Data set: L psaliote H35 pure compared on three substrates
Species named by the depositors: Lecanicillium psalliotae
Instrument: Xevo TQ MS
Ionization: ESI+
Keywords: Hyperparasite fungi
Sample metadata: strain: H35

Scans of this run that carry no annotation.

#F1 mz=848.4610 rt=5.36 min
> ion at 111.0438, 32
> ion at 155.0722, 14
> ion at 193.0463, 14
> ion at 230.1466, 16
> ion at 245.1019, 14
> ion at 261.1422, 18
> ion at 265.0728, 60
> ion at 281.0895, 26
> ion at 288.0265, 15
> ion at 289.1277, 56
> ion at 309.0953, 100
> ion at 310.1031, 13
> ion at 353.1211, 14
> ion at 369.1201, 22
> ion at 409.1520, 14
> ion at 453.1607, 24
> ion at 525.1754, 12
> ion at 525.2013, 50
> ion at 526.2018, 12
> ion at 573.3333, 13
> ion at 706.6530, 15
> ion at 743.8144, 20

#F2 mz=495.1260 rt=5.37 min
> ion at 89.0609, 16
> ion at 121.0261, 14
> ion at 155.0693, 16
> ion at 162.0911, 21
> ion at 170.0193, 22
> ion at 184.0755, 15
> ion at 200.0275, 46
> ion at 235.0770, 31
> ion at 275.2007, 31
> ion at 280.9929, 15
> ion at 298.9414, 14
> ion at 309.2670, 17
> ion at 310.1584, 15
> ion at 327.7987, 24
> ion at 339.0987, 15
> ion at 395.1754, 20
> ion at 399.9586, 17
> ion at 423.0541, 16
> ion at 430.9327, 15
> ion at 478.3211, 26
> ion at 479.3253, 72
> ion at 495.1216, 100

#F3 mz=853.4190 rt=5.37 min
> ion at 296.0192, 53
> ion at 359.1690, 27
> ion at 407.1583, 28
> ion at 448.9265, 27
> ion at 461.1142, 29
> ion at 467.3211, 41
> ion at 484.4273, 40
> ion at 502.8064, 38
> ion at 527.1160, 31
> ion at 531.3270, 28
> ion at 552.2875, 62
> ion at 570.8455, 30
> ion at 579.5424, 82
> ion at 602.8712, 89
> ion at 608.2164, 31
> ion at 646.2733, 30
> ion at 655.8864, 27
> ion at 686.7916, 35
> ion at 693.3046, 100
> ion at 707.5942, 35
> ion at 748.1057, 50
> ion at 800.6061, 33

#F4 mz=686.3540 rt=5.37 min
> ion at 87.0439, 27
> ion at 89.0635, 26
> ion at 127.1075, 56
> ion at 128.0027, 33
> ion at 155.0670, 64
> ion at 221.0867, 59
> ion at 230.9877, 27
> ion at 264.2765, 35
> ion at 355.0854, 37
> ion at 389.1938, 27
> ion at 413.2136, 24
> ion at 429.0894, 45
> ion at 430.0888, 34
> ion at 446.0695, 32
> ion at 475.1183, 29
> ion at 537.4917, 28
> ion at 542.1508, 28
> ion at 582.2254, 26
> ion at 625.2518, 34
> ion at 645.5714, 27
> ion at 647.5312, 31
> ion at 669.2755, 100

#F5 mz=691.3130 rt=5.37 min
> ion at 89.0588, 32
> ion at 188.1073, 59
> ion at 215.1835, 20
> ion at 217.1306, 25
> ion at 285.0545, 31
> ion at 290.1972, 39
> ion at 331.9196, 34
> ion at 339.1144, 20
> ion at 339.1930, 29
> ion at 352.2851, 100
> ion at 361.2229, 20
> ion at 371.2334, 21
> ion at 399.6903, 19
> ion at 473.3399, 19
> ion at 523.8146, 69
> ion at 542.2331, 27
> ion at 554.0053, 26
> ion at 563.0218, 23
> ion at 646.3612, 20
> ion at 666.5161, 44
> ion at 675.6202, 20
> ion at 683.4886, 43

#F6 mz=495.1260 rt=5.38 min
> ion at 89.0564, 65
> ion at 104.1097, 64
> ion at 153.0942, 54
> ion at 155.0753, 100
> ion at 184.0703, 70
> ion at 211.0803, 62
> ion at 252.9791, 40
> ion at 282.8035, 49
> ion at 326.7931, 36
> ion at 340.2777, 44
> ion at 342.0291, 45
> ion at 367.7837, 45
> ion at 395.9642, 70
> ion at 415.2858, 50
> ion at 418.0535, 47
> ion at 450.2971, 54
> ion at 454.3756, 38
> ion at 457.3098, 79
> ion at 475.4036, 42
> ion at 478.3251, 65
> ion at 479.3073, 39
> ion at 495.1321, 37

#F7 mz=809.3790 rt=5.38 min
> ion at 95.0838, 49
> ion at 150.0974, 47
> ion at 250.2277, 34
> ion at 341.2835, 29
> ion at 342.2314, 30
> ion at 454.0271, 36
> ion at 458.3250, 50
> ion at 511.2859, 72
> ion at 511.4018, 29
> ion at 521.1639, 53
> ion at 523.4644, 100
> ion at 537.4316, 36
> ion at 538.4937, 38
> ion at 551.4975, 86
> ion at 559.4066, 33
> ion at 583.8469, 57
> ion at 620.7088, 70
> ion at 635.7718, 34
> ion at 763.2725, 54
> ion at 777.0248, 34
> ion at 777.4501, 42
> ion at 793.2784, 39

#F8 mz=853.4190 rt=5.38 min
> ion at 117.0975, 57
> ion at 147.1107, 42
> ion at 203.1147, 54
> ion at 208.0562, 89
> ion at 314.2745, 100
> ion at 369.3658, 66
> ion at 378.7214, 48
> ion at 441.3165, 41
> ion at 453.3705, 80
> ion at 471.1381, 47
> ion at 485.0385, 46
> ion at 537.4837, 44
> ion at 551.5105, 76
> ion at 588.5638, 52
> ion at 618.0287, 79
> ion at 625.5765, 41
> ion at 637.8531, 42
> ion at 662.4615, 65
> ion at 689.9326, 40
> ion at 821.3813, 40
> ion at 831.3200, 41
> ion at 836.3514, 93

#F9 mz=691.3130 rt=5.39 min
> ion at 87.0426, 51
> ion at 155.0685, 84
> ion at 177.1196, 87
> ion at 295.0683, 51
> ion at 352.2811, 91
> ion at 375.3292, 54
> ion at 422.7299, 92
> ion at 428.7756, 53
> ion at 463.4977, 75
> ion at 466.3604, 54
> ion at 467.9454, 53
> ion at 481.3023, 75
> ion at 484.1547, 51
> ion at 487.1809, 51
> ion at 517.6545, 73
> ion at 589.0389, 85
> ion at 606.2718, 100
> ion at 610.9730, 48
> ion at 612.4272, 58
> ion at 629.4302, 85
> ion at 672.7975, 86
> ion at 674.3917, 73

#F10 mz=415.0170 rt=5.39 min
> ion at 125.0996, 24
> ion at 131.0902, 23
> ion at 155.0125, 47
> ion at 173.8625, 30
> ion at 204.1831, 26
> ion at 211.0395, 24
> ion at 286.9274, 35
> ion at 303.1413, 43
> ion at 312.1419, 63
> ion at 326.9457, 30
> ion at 326.9680, 100
> ion at 327.9640, 56
> ion at 328.9696, 96
> ion at 333.1358, 59
> ion at 334.1395, 26
> ion at 335.0595, 27
> ion at 377.1845, 24
> ion at 378.3844, 49
> ion at 396.4193, 57
> ion at 398.9881, 26
> ion at 401.2243, 24
> ion at 415.0208, 28

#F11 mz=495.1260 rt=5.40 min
> ion at 89.0582, 28
> ion at 104.1107, 56
> ion at 113.0661, 22
> ion at 133.0970, 54
> ion at 155.0684, 34
> ion at 173.0801, 51
> ion at 184.0750, 100
> ion at 227.0933, 35
> ion at 259.2243, 34
> ion at 261.0533, 27
> ion at 279.0277, 29
> ion at 321.1094, 29
> ion at 336.6754, 22
> ion at 406.9175, 24
> ion at 427.2035, 27
> ion at 434.8473, 44
> ion at 455.0811, 49
> ion at 474.0974, 24
> ion at 478.3081, 22
> ion at 478.3340, 31
> ion at 478.3579, 29
> ion at 495.1329, 87

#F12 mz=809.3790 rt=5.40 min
> ion at 133.1012, 36
> ion at 193.0454, 55
> ion at 217.1246, 49
> ion at 256.2192, 60
> ion at 285.1088, 75
> ion at 411.3651, 54
> ion at 455.3427, 51
> ion at 472.9195, 41
> ion at 521.1536, 84
> ion at 523.4839, 100
> ion at 527.1964, 63
> ion at 537.4866, 40
> ion at 551.5032, 47
> ion at 563.2147, 38
> ion at 575.8327, 48
> ion at 607.5620, 89
> ion at 638.4163, 50
> ion at 651.3455, 80
> ion at 661.4099, 39
> ion at 677.0931, 36
> ion at 720.5211, 66
> ion at 749.4888, 37

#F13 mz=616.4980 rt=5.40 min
> ion at 119.0855, 33
> ion at 133.0815, 34
> ion at 146.0951, 30
> ion at 211.2095, 31
> ion at 228.1296, 30
> ion at 250.2491, 46
> ion at 264.2066, 100
> ion at 346.0663, 53
> ion at 357.1784, 32
> ion at 371.0350, 40
> ion at 386.9533, 47
> ion at 423.6860, 33
> ion at 428.0007, 32
> ion at 449.2203, 51
> ion at 452.7198, 36
> ion at 461.1729, 65
> ion at 473.0176, 32
> ion at 493.5844, 31
> ion at 510.2382, 52
> ion at 538.3806, 45
> ion at 561.4888, 36
> ion at 573.4814, 42

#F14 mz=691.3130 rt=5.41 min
> ion at 111.0479, 100
> ion at 175.1506, 24
> ion at 177.1105, 18
> ion at 210.0929, 51
> ion at 210.1447, 18
> ion at 218.0977, 30
> ion at 282.2777, 22
> ion at 349.0043, 22
> ion at 372.7390, 18
> ion at 382.1118, 16
> ion at 417.9521, 20
> ion at 428.8060, 48
> ion at 445.6902, 20
> ion at 449.7243, 35
> ion at 461.0373, 44
> ion at 466.1516, 28
> ion at 490.2873, 23
> ion at 550.4232, 22
> ion at 584.5739, 18
> ion at 591.7765, 20
> ion at 632.4400, 16
> ion at 663.3895, 35

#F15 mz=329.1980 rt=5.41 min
> ion at 169.9954, 100
> ion at 171.8579, 28
> ion at 183.9191, 25
> ion at 185.9104, 59
> ion at 197.9319, 29
> ion at 211.1503, 31
> ion at 217.8875, 52
> ion at 241.8823, 30
> ion at 246.8817, 47
> ion at 247.8898, 47
> ion at 248.1053, 47
> ion at 249.0538, 23
> ion at 249.8308, 28
> ion at 268.9780, 48
> ion at 269.2515, 27
> ion at 269.9796, 76
> ion at 270.9825, 36
> ion at 271.1233, 35
> ion at 288.0322, 23
> ion at 290.1281, 25
> ion at 291.0745, 27
> ion at 311.0061, 29

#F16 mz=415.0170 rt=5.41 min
> ion at 113.9753, 2
> ion at 193.0660, 2
> ion at 220.0573, 3
> ion at 230.0107, 2
> ion at 231.0521, 3
> ion at 291.1170, 5
> ion at 295.8440, 4
> ion at 309.0964, 4
> ion at 315.1208, 2
> ion at 326.9660, 100
> ion at 327.9647, 34
> ion at 328.9595, 19
> ion at 328.9810, 4
> ion at 329.9715, 4
> ion at 333.1396, 4
> ion at 334.1940, 2
> ion at 355.2274, 7
> ion at 396.4222, 5
> ion at 396.4394, 7
> ion at 399.0103, 3
> ion at 400.9765, 7
> ion at 415.0201, 14

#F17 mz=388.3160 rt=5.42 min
> ion at 55.0572, 17
> ion at 118.0886, 8
> ion at 132.1047, 63
> ion at 133.1043, 8
> ion at 133.1134, 9
> ion at 173.0593, 16
> ion at 199.8563, 8
> ion at 219.8552, 8
> ion at 222.8688, 12
> ion at 235.9473, 13
> ion at 264.8353, 18
> ion at 281.0662, 11
> ion at 283.2634, 100
> ion at 284.2674, 18
> ion at 299.1867, 14
> ion at 305.1540, 10
> ion at 309.1603, 10
> ion at 310.9400, 8
> ion at 348.3083, 17
> ion at 349.1892, 8
> ion at 365.1719, 8
> ion at 382.2260, 32

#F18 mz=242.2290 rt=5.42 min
> ion at 113.0154, 55
> ion at 115.9780, 55
> ion at 130.1522, 68
> ion at 133.0938, 87
> ion at 145.9636, 55
> ion at 155.0701, 68
> ion at 159.0214, 52
> ion at 160.9161, 92
> ion at 172.0711, 47
> ion at 175.0143, 53
> ion at 175.1481, 66
> ion at 185.0162, 100
> ion at 197.1389, 47
> ion at 199.1066, 71
> ion at 202.0461, 79
> ion at 202.0743, 53
> ion at 204.0115, 63
> ion at 211.1467, 58
> ion at 216.1706, 76
> ion at 223.1583, 68
> ion at 225.1519, 100

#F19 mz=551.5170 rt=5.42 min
> ion at 130.9789, 29
> ion at 139.1530, 25
> ion at 175.1458, 21
> ion at 178.1088, 19
> ion at 182.1574, 40
> ion at 220.0531, 100
> ion at 278.2931, 35
> ion at 309.1517, 26
> ion at 313.2733, 22
> ion at 371.0896, 21
> ion at 372.9143, 26
> ion at 379.0461, 20
> ion at 379.9615, 23
> ion at 418.0242, 27
> ion at 428.7287, 33
> ion at 472.9097, 18
> ion at 473.1520, 20
> ion at 475.9363, 20
> ion at 476.9592, 33
> ion at 489.0363, 19
> ion at 494.1136, 19
> ion at 534.9645, 19

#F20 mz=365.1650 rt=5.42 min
> ion at 160.9870, 6
> ion at 166.9989, 4
> ion at 185.1389, 6
> ion at 189.1281, 8
> ion at 191.1072, 100
> ion at 192.1058, 5
> ion at 198.8890, 5
> ion at 203.1770, 8
> ion at 226.8693, 4
> ion at 238.8978, 5
> ion at 250.8794, 10
> ion at 260.1383, 5
> ion at 268.8738, 4
> ion at 277.1479, 14
> ion at 285.1627, 5
> ion at 309.9599, 9
> ion at 326.3267, 8
> ion at 326.9478, 10
> ion at 326.9668, 63
> ion at 327.0800, 30
> ion at 327.1783, 5
> ion at 327.9578, 7

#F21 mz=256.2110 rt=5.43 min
> ion at 74.0194, 29
> ion at 123.1183, 45
> ion at 133.0031, 92
> ion at 134.0958, 20
> ion at 135.0966, 47
> ion at 142.0892, 35
> ion at 149.0056, 27
> ion at 170.1347, 100
> ion at 171.9985, 22
> ion at 174.0172, 21
> ion at 175.0323, 37
> ion at 175.0868, 53
> ion at 176.9289, 38
> ion at 184.8848, 44
> ion at 191.1396, 23
> ion at 192.9863, 26
> ion at 201.0894, 25
> ion at 203.0601, 23
> ion at 206.9213, 44
> ion at 219.0612, 96
> ion at 238.2174, 33
> ion at 241.0659, 32

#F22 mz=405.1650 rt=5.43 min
> ion at 235.1018, 32
> ion at 237.0698, 28
> ion at 259.9163, 28
> ion at 275.8093, 30
> ion at 283.2633, 35
> ion at 284.2659, 100
> ion at 285.2622, 79
> ion at 285.2753, 92
> ion at 286.1430, 27
> ion at 286.2701, 24
> ion at 302.9107, 27
> ion at 323.0910, 59
> ion at 323.9713, 25
> ion at 324.8961, 24
> ion at 325.1884, 49
> ion at 327.2134, 67
> ion at 350.0659, 36
> ion at 363.1748, 27
> ion at 365.2217, 25
> ion at 368.2319, 32
> ion at 368.2495, 52
> ion at 387.2354, 41

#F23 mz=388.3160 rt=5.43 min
> ion at 73.0255, 29
> ion at 132.1033, 16
> ion at 155.0692, 48
> ion at 172.1128, 15
> ion at 172.9752, 48
> ion at 230.8709, 32
> ion at 240.0843, 27
> ion at 245.8736, 30
> ion at 260.8353, 27
> ion at 263.1029, 24
> ion at 283.2639, 100
> ion at 287.1682, 17
> ion at 296.0085, 18
> ion at 300.0537, 15
> ion at 305.8860, 42
> ion at 314.1268, 30
> ion at 329.0802, 47
> ion at 347.1626, 26
> ion at 367.1612, 18
> ion at 369.0891, 21
> ion at 374.1686, 28
> ion at 380.4547, 20

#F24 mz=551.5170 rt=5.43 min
> ion at 109.0991, 28
> ion at 116.0560, 28
> ion at 189.8438, 28
> ion at 207.0574, 61
> ion at 208.0704, 30
> ion at 240.0816, 42
> ion at 268.1108, 33
> ion at 321.0688, 23
> ion at 325.0009, 35
> ion at 422.0599, 32
> ion at 429.1297, 21
> ion at 449.2532, 26
> ion at 451.2937, 21
> ion at 461.2539, 100
> ion at 462.8609, 21
> ion at 485.2517, 29
> ion at 509.2313, 25
> ion at 512.3073, 39
> ion at 529.7963, 26
> ion at 534.9838, 39
> ion at 535.9705, 66
> ion at 538.9721, 24

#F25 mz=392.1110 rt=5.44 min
> ion at 160.0859, 34
> ion at 163.0082, 56
> ion at 182.0332, 36
> ion at 202.1185, 34
> ion at 237.0751, 43
> ion at 254.8712, 89
> ion at 269.8014, 33
> ion at 281.1576, 34
> ion at 305.2227, 84
> ion at 306.1694, 76
> ion at 310.8097, 30
> ion at 312.8001, 70
> ion at 313.8053, 36
> ion at 320.9651, 85
> ion at 336.0732, 36
> ion at 338.8981, 53
> ion at 350.8305, 33
> ion at 351.0923, 100
> ion at 352.1768, 62
> ion at 355.0710, 35
> ion at 365.1977, 53
> ion at 376.2065, 33

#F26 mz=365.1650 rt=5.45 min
> ion at 95.0867, 24
> ion at 197.0627, 51
> ion at 224.1712, 24
> ion at 225.8801, 44
> ion at 226.8742, 30
> ion at 244.8922, 57
> ion at 253.8618, 32
> ion at 253.9265, 25
> ion at 266.0157, 21
> ion at 280.0776, 70
> ion at 304.8167, 23
> ion at 318.3041, 23
> ion at 326.3468, 45
> ion at 326.9714, 36
> ion at 327.0783, 60
> ion at 335.0888, 23
> ion at 335.2626, 60
> ion at 337.2884, 84
> ion at 347.1649, 100
> ion at 347.2519, 24
> ion at 358.0938, 48
> ion at 361.2598, 23

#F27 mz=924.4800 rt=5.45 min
> ion at 155.0719, 82
> ion at 173.0769, 82
> ion at 281.0996, 38
> ion at 346.1710, 44
> ion at 385.0959, 45
> ion at 391.1414, 44
> ion at 420.2020, 52
> ion at 429.1215, 81
> ion at 453.1734, 50
> ion at 472.1468, 50
> ion at 501.1476, 44
> ion at 516.9067, 45
> ion at 555.1956, 41
> ion at 617.8356, 40
> ion at 646.2334, 83
> ion at 678.0300, 49
> ion at 681.5973, 42
> ion at 717.2487, 41
> ion at 769.7025, 41
> ion at 775.8407, 100
> ion at 779.6655, 89
> ion at 813.8150, 51

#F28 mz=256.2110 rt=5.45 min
> ion at 109.9684, 55
> ion at 125.9608, 39
> ion at 132.9984, 47
> ion at 137.9715, 66
> ion at 147.0818, 26
> ion at 149.0013, 55
> ion at 171.1143, 21
> ion at 172.0916, 36
> ion at 175.9493, 58
> ion at 175.9581, 62
> ion at 186.9132, 26
> ion at 187.0690, 26
> ion at 196.9602, 22
> ion at 206.0176, 100
> ion at 214.0206, 73
> ion at 214.0779, 39
> ion at 214.2211, 26
> ion at 216.0155, 26
> ion at 217.0103, 26
> ion at 218.1123, 47
> ion at 219.0684, 22
> ion at 233.9082, 53

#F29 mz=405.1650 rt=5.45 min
> ion at 111.0472, 21
> ion at 122.1046, 20
> ion at 155.0672, 49
> ion at 193.0411, 19
> ion at 200.1488, 17
> ion at 232.8730, 17
> ion at 248.8849, 25
> ion at 260.9424, 17
> ion at 263.0767, 27
> ion at 278.0971, 17
> ion at 281.1715, 37
> ion at 283.2617, 19
> ion at 284.2599, 59
> ion at 284.2756, 64
> ion at 284.8183, 26
> ion at 285.2702, 100
> ion at 322.0795, 19
> ion at 327.2162, 27
> ion at 364.1517, 24
> ion at 365.1927, 54
> ion at 367.1213, 38
> ion at 389.2715, 26

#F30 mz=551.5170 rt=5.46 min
> ion at 85.0998, 50
> ion at 87.0453, 36
> ion at 133.0852, 44
> ion at 156.9734, 69
> ion at 177.1260, 55
> ion at 185.1104, 71
> ion at 207.0645, 47
> ion at 263.8773, 42
> ion at 271.9324, 89
> ion at 326.8711, 64
> ion at 350.0703, 45
> ion at 428.6669, 43
> ion at 450.8997, 48
> ion at 451.2617, 41
> ion at 461.1982, 45
> ion at 462.9561, 75
> ion at 483.0738, 51
> ion at 489.3135, 100
> ion at 514.8932, 62
> ion at 528.3153, 54
> ion at 535.9617, 49
> ion at 537.3094, 100
